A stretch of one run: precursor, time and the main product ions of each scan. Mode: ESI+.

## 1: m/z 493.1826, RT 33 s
297.0958 2
242.0997 2
167.0900 9
166.0863 82
166.0499 16
163.0754 3
152.0344 3
150.0549 3
149.0598 2
148.0392 7
145.0497 3
131.0491 2
127.0389 4
121.0842 9
120.0808 100
107.0491 8
103.0542 3
97.0284 2
85.0285 5

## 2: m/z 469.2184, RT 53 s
469.2180 27
307.1653 2
140.0682 6
85.0842 6
84.0809 100

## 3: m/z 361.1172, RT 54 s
318.1231 4
317.1205 28
275.1104 6
260.1121 3
183.0490 4
182.0450 39
180.0292 6
173.1288 4
165.0544 3
165.0376 9
164.0343 100
163.0604 2
162.0765 3
152.0345 3
147.0765 3
146.0528 2
145.0495 20
137.0596 5
136.0394 19
128.0422 3
127.0390 24
99.0441 3
97.0285 11
86.0965 2
86.0319 3
85.0285 31

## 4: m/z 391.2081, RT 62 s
373.1981 8
356.1895 6
355.1869 30
337.1813 3
309.1801 10
308.1675 8
307.1645 33
307.0518 3
279.0793 3
245.0954 9
231.1451 4
231.1228 5
230.1386 20
229.1545 7
212.1312 4
212.0553 19
195.0486 8
194.0448 69
167.0340 10
166.0525 7
164.1072 10
150.0270 11
149.0234 100
140.0680 5
117.0381 4
116.0719 10
86.0965 5
85.0292 3

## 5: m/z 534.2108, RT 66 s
208.0603 4
206.1040 4
205.0974 29
190.0499 5
189.0741 12
188.0707 100
179.0510 3
169.0714 2
168.0656 12
163.0608 2
162.0573 12
159.0940 3
147.0658 2
146.0601 22
144.0810 4
118.0664 3
110.0602 6

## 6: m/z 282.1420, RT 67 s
282.1419 100
279.0698 1
264.1349 1
261.0581 5
235.1470 4
235.1114 1
225.0786 2
166.0876 3
163.0453 1
162.0410 13
139.0406 4
137.0667 1
136.0618 19
127.0401 1
122.0328 1
121.0284 39
120.0823 2
120.0663 2
109.1024 2
109.0291 2
97.1021 1
97.0292 1
95.0861 2
95.0498 1
89.0602 1
85.0292 2
84.9606 1
83.0863 2

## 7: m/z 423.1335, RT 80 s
423.1335 50
406.2112 3
380.1455 25
379.1437 100
361.1400 4
322.0037 4
320.9968 3
320.0698 33
303.0658 4
302.0587 24
296.9967 5
292.0797 17
275.0736 3
274.0641 33
265.0876 3
264.0797 24
247.0575 20
247.0327 4
221.0428 3
207.1159 4
197.0402 4
183.0762 3
172.1098 3
138.0565 3
136.0769 4
127.0338 17
86.0972 3
85.0294 3

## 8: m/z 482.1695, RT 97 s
182.0897 11
181.0860 100
152.0804 2
151.0754 35
140.0701 20
138.0649 5
137.0598 61
119.0506 5

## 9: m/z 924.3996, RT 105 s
924.3994 13
762.3587 8
600.3020 2
551.1788 3
454.2586 2
438.2465 2
274.1947 6
218.1200 3
204.1020 27
203.1201 3
148.0493 8
147.0441 100
119.0504 7

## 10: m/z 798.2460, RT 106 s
427.1036 18
426.1009 100
396.0941 2
395.1383 8
264.0525 17
176.0724 3
161.0621 3

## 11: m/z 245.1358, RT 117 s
245.1358 100
132.1019 1
124.0869 1
87.0997 1
86.0965 14

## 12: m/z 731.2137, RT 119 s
359.1071 2
358.1127 5
357.1096 14
329.1560 2
212.0553 11
197.0639 3
196.0604 26
195.0480 2
194.0448 25
179.0535 10
178.0499 100
166.0500 22
150.0550 10

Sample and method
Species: Zea mays with Bacillus subtilis
Mass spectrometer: Q-Exactive
Preparation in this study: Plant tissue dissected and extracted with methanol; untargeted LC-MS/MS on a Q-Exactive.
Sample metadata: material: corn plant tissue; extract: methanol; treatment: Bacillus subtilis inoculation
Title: Corn-Bacillus Interaction V
Keywords: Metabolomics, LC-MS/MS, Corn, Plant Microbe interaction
